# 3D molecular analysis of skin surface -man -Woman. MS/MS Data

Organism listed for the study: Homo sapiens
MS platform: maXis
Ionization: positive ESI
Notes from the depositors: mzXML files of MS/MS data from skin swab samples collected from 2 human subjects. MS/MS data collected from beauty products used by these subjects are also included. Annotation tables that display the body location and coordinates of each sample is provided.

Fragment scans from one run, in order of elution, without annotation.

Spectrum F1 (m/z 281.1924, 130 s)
strong (>30%): 129.1010 143.9985 178.1270 199.1748 200.9195 204.0110 219.1210 223.1817 224.1802 255.8917 262.2226 263.2385 279.0711 279.1304

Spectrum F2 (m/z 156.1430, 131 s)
strong (>30%): 106.9945 113.9607 116.9752 136.9970

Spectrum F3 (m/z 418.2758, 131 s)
strong (>30%): 401.2379
medium (5-30%): 95.0849 149.0219 151.0985 190.1122 352.9091 356.2172 357.2205 373.8966 374.8359 376.0619 402.2481 403.2300 418.2716

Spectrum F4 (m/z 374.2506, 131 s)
strong (>30%): 275.9719 357.2105 358.2153
medium (5-30%): 133.0805 192.8737 251.1460 272.9982 294.8600 295.1949 305.1672 326.0147 339.2004 345.1664 359.2088

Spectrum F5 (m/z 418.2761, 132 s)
strong (>30%): 401.2352
medium (5-30%): 181.0893 189.1149 221.1400 253.1490 290.0488 302.2131 314.1828 338.9293 339.2004 373.2697 402.2415 402.3492 403.2316

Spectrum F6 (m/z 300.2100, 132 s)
strong (>30%): 257.2491 283.1750 284.1828
medium (5-30%): 99.0424 133.0874 162.9007 212.9128 221.2199 229.8910 239.1488 267.1913 275.1891

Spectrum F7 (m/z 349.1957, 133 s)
strong (>30%): 131.0023 137.1321 187.1092 264.9682 280.1289 291.1410 295.8037 314.8708 329.2054 331.2627 347.1765
medium (5-30%): 282.1104 346.3133

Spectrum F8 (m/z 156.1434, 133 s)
strong (>30%): 156.1400
medium (5-30%): 99.0800 116.9773 125.0037 134.9878

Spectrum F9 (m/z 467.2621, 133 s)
strong (>30%): 258.8953 335.1635 339.1968 352.9578 361.6831 365.3057 367.2477 370.1933 375.2213 394.9208 433.8527 465.1563 465.2336 465.2894

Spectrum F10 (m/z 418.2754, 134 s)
strong (>30%): 401.2379
medium (5-30%): 177.1219 216.9175 252.1308 281.0988 281.1832 328.8663 337.2100 339.2005 346.2356 362.0729 370.9172 378.2180 402.2402

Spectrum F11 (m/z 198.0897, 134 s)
strong (>30%): 111.0799 112.9540 135.0063 142.8785 143.0355 148.1053 152.9285 152.9507 154.9651 181.9901 182.9577 185.9137 189.0466
medium (5-30%): 143.1617

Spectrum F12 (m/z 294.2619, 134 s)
strong (>30%): 142.1208 147.1214 160.1332 161.0169 161.1356 161.8031 203.9427 228.8455 229.9997 235.0420 254.9027 255.2396 272.0888 277.8658

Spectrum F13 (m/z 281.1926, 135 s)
strong (>30%): 107.0860 126.0530 149.0219 164.9258 169.8967 178.1193 197.0435 223.1758 224.1860 224.9851 233.0087 248.2472 260.9867

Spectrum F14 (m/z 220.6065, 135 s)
strong (>30%): 134.9346 145.0173 146.0831 176.9366 182.9549 189.0492 198.0866 200.9758 201.9840

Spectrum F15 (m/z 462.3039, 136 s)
strong (>30%): 163.0936 264.9747 368.9234 445.2604 446.2567 447.1440 447.2828
medium (5-30%): 233.1363 251.1551 295.1846 371.9448 399.0912 401.2365 406.9639

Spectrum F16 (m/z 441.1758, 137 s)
strong (>30%): 149.0122 181.0411 189.0411 192.9234 219.0629 350.9831 355.0803 395.1551 397.1658 397.8918 404.8153 408.6755 422.0034 439.1980

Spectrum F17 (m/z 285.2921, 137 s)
strong (>30%): 157.1523 158.8179 195.1712 221.1429 240.9752 264.9617

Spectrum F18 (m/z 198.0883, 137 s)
strong (>30%): 145.0221 154.9452 158.0003 170.0809 170.9825 176.0695 179.0761 186.9813
medium (5-30%): 128.9517 138.9625

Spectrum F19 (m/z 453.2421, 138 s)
strong (>30%): 139.0446 144.9694 344.1837 409.1341 453.2365
medium (5-30%): 156.9952 293.0145 347.2209 359.2314 363.2094 377.2743 392.9027 410.9067 451.2426

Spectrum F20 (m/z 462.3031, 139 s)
strong (>30%): 445.2639 446.2695
medium (5-30%): 145.0848 178.9270 189.1449 239.1409 269.1559 295.1842 339.2023 393.1985 401.2442 403.9109 418.9148 433.1647

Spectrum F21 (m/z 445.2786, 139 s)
strong (>30%): 102.0608 133.1125 145.0830 177.1165 189.1121 224.8836 240.1511 251.1458 272.8867 283.1801 283.2041 295.1689 411.0599 415.1726

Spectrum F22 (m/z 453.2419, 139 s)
strong (>30%): 213.9067 254.9946 339.2259 397.2250 413.2573
medium (5-30%): 415.2294

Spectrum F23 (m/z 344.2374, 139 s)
strong (>30%): 133.0942 208.8849 327.1994 328.2121
medium (5-30%): 133.0781 192.9454 235.8875 270.9444 271.0525 285.7142 301.2142 328.1916 342.2816
weak (<5%): 124.9791

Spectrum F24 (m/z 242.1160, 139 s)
strong (>30%): 108.9574 124.9725 131.9878 154.0450 175.9006 181.0919 189.0437 201.0462 220.0937 222.0906 222.7583 224.0251 226.9650
medium (5-30%): 155.1409

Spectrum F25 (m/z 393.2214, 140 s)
strong (>30%): 101.9423 149.0194 150.9468 167.0328 191.0872 198.9079 215.0168 233.0511 329.1692 334.0604 344.9851 348.1891 356.4236 391.2362

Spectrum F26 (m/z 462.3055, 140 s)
strong (>30%): 445.2667
medium (5-30%): 133.0873 151.1081 163.1012 177.1164 190.1205 207.1236 208.1320 252.1525 357.2201 416.8727 427.2507 446.2654 447.2713

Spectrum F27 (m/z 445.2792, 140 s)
strong (>30%): 133.0882 145.0842 170.0651 178.1174 189.1091 207.1257 221.1308 277.1726 295.1752 316.9852 355.1136 357.2126 370.9741 379.1927

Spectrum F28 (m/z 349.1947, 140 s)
strong (>30%): 188.0218 190.8424 206.0304 233.0661 236.0218 290.2179 303.0815 330.8460 331.2587
medium (5-30%): 276.0806

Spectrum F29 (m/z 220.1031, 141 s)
strong (>30%): 154.0572 154.9847 177.9302 194.9403 202.0205 204.1499 217.1077
medium (5-30%): 136.9421

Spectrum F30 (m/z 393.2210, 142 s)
strong (>30%): 150.0287 209.0080 211.0928 307.2029 311.1632 312.1678 327.1751 335.2898 348.9571 352.9977 356.1222 357.9455 373.2494 391.1958

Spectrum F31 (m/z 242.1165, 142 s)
strong (>30%): 123.1174 126.0420 132.0698 141.9686 175.0251 176.9599 200.9949 201.1868 204.0216 214.9287 226.1618
medium (5-30%): 154.8730 178.0600

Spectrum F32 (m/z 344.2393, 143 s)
strong (>30%): 327.1981
medium (5-30%): 86.0812 134.0918 136.1061 210.8846 221.1421 240.8477 254.9494 274.1559 283.1692 285.8512 296.9775 303.9508 328.1989

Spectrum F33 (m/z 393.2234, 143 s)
strong (>30%): 113.1482 168.0082 311.1760 332.0840 351.1495 368.7119 370.1942 372.1967 372.9725 388.9989 391.1917 391.2380
medium (5-30%): 311.0121 321.8525

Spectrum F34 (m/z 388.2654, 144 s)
strong (>30%): 149.0190 218.9669 237.2210 279.1663 281.0610 296.9261 322.9242 325.8519 327.1929 342.9987 348.0024 371.2244 386.2319 386.2960

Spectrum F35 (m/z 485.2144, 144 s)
strong (>30%): 439.1858
medium (5-30%): 219.0523 233.0626 252.8474 290.1088 291.1297 342.2327 395.9123 412.8678 440.1877 444.9698 447.8620 454.4716 483.2397

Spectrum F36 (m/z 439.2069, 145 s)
strong (>30%): 183.0188 205.9471 225.0260 242.9456 308.1310 323.2317 330.1904 362.8062 373.2337 383.2594 405.9113 423.3024 437.2158
medium (5-30%): 233.1506

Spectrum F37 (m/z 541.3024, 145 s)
strong (>30%): 246.9157 296.9328 382.0179 428.9662 433.0307 441.9738 442.4885 452.2558 459.2728 480.4864 481.4900 498.5089 507.4942 518.2043

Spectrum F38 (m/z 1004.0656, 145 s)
strong (>30%): 830.0272 856.7677 943.9949
medium (5-30%): 516.1410 706.3068 735.8506 745.8529 797.3439 854.6782 916.8986 944.9762 945.0155 947.3613 962.9861

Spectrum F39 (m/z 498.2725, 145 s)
strong (>30%): 188.9473 233.0716 274.9636 315.0956 378.9326 389.8979 439.1800 441.3132 456.2674 461.2363 466.1633 493.2394
medium (5-30%): 327.9202 395.1129

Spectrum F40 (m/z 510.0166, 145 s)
strong (>30%): 220.0929 278.9435 313.0505 314.9084 329.0345 366.8573 396.9263 422.4391 423.2287 424.2321 435.2818 447.2599 507.3105 508.2161

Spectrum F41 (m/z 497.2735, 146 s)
strong (>30%): 168.9455 283.7992 304.8982 317.2534 332.9326 378.9787 379.1569 380.1726 390.9315 398.9621 401.2345 411.9824 439.1754 495.3844

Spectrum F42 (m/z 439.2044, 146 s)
strong (>30%): 439.1985
medium (5-30%): 159.0805 213.8941 268.7795 295.1900 315.8905 329.1786 341.0959 353.9397 356.9105 378.1542 380.7703 399.2642 420.8618

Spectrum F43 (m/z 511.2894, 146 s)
strong (>30%): 133.9258 227.0000 228.9467 293.0233 306.0910 311.0854 323.2314 333.0270 411.3728 432.2729 440.0891 471.2241 489.2437 509.2613

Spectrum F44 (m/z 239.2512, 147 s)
strong (>30%): 98.9370 123.1150 145.0214 145.0502 145.0669 165.0247 166.9215 176.9649 181.0804 189.0483 197.9821 223.1613 226.0328 237.0246

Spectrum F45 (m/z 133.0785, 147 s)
strong (>30%): 98.0987 133.0751
medium (5-30%): 116.1090 116.9294

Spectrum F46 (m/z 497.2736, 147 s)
strong (>30%): 158.9249 199.8509 204.9117 258.0334 323.2242 340.9341 341.2355 359.8974 391.1990 415.2477 423.2283 432.9764 453.9579 462.8866

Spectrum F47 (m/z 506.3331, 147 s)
strong (>30%): 189.1194 251.1510 295.1318 295.1831 332.9434 360.9172 366.0609 427.2484 450.2393 489.2968 490.2990 491.2852 491.3274 506.3267

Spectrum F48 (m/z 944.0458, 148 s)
strong (>30%): 176.9754 274.8973 408.9510 506.7410 565.9802 593.7960 707.0941 755.6376 769.0526 771.9963 787.4243 813.3615 878.0198 937.0573

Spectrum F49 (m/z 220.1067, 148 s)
strong (>30%): 130.9993 131.9232 145.0118 174.1283 180.1098 183.0643 187.0266 194.9423 203.9331 218.1123

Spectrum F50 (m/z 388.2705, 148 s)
strong (>30%): 117.0413 177.1104 194.8618 218.0842 224.9840 230.1373 240.8720 247.1312 314.9116 325.2663 362.0634 369.2120 371.2249 386.0803

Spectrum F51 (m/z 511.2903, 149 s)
strong (>30%): 110.0688 146.9686 228.9737 241.9881 243.1129 324.0546 382.0797 396.2166 411.4857 421.4782 430.0089 432.2812 435.8710 473.1653

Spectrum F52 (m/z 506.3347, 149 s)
strong (>30%): 445.2686 489.2883
medium (5-30%): 158.1158 177.1131 207.1306 233.1473 277.1716 309.0639 345.9081 397.1638 424.0514 448.9315 461.1802 490.2936

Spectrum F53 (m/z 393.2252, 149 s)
strong (>30%): 149.0187 213.9465 236.8684 301.8900 307.1501 310.0510 352.9297 355.2022 369.0094 371.2142 373.1564 377.9452 391.2034
medium (5-30%): 354.9585

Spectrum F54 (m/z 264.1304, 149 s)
strong (>30%): 92.9028 111.1168 216.9985 222.1341 239.8819 246.0096 262.1311

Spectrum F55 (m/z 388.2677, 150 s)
strong (>30%): 370.0957 371.2240
medium (5-30%): 133.0821 208.9529 234.8456 265.1645 279.8681 300.8676 308.9590 357.8470 367.2038 369.2197 372.2362 386.2485

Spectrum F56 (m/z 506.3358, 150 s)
strong (>30%): 489.2894
medium (5-30%): 133.0877 168.0932 177.1105 190.1178 259.1470 277.1551 293.9812 360.9249 361.9879 486.3655 489.3518 490.2912 491.2877

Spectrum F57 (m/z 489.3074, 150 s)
strong (>30%): 133.0875 135.0958 145.0885 146.0920 177.1124 189.1147 208.1198 233.1457 239.1626 264.1288 283.1728 295.1935 381.8776 409.2409

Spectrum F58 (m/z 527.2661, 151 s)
strong (>30%): 145.0190 163.0270 198.8790 204.9260 220.8225 233.0623 307.1013 389.9566 414.7332 475.7874 483.2160 484.2175 504.0038 519.0240

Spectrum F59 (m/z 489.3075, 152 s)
strong (>30%): 124.9364 133.0847 145.0857 177.1173 189.1140 195.1203 202.9570 221.1416 239.1461 251.1606 265.1761 319.8600 385.2366 445.2591

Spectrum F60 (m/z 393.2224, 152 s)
strong (>30%): 149.0261 167.0347 172.9255 233.0988 267.7954 309.8621 313.1560 315.9118 329.1755 347.1602 364.3350 372.2003 377.9648 391.2043
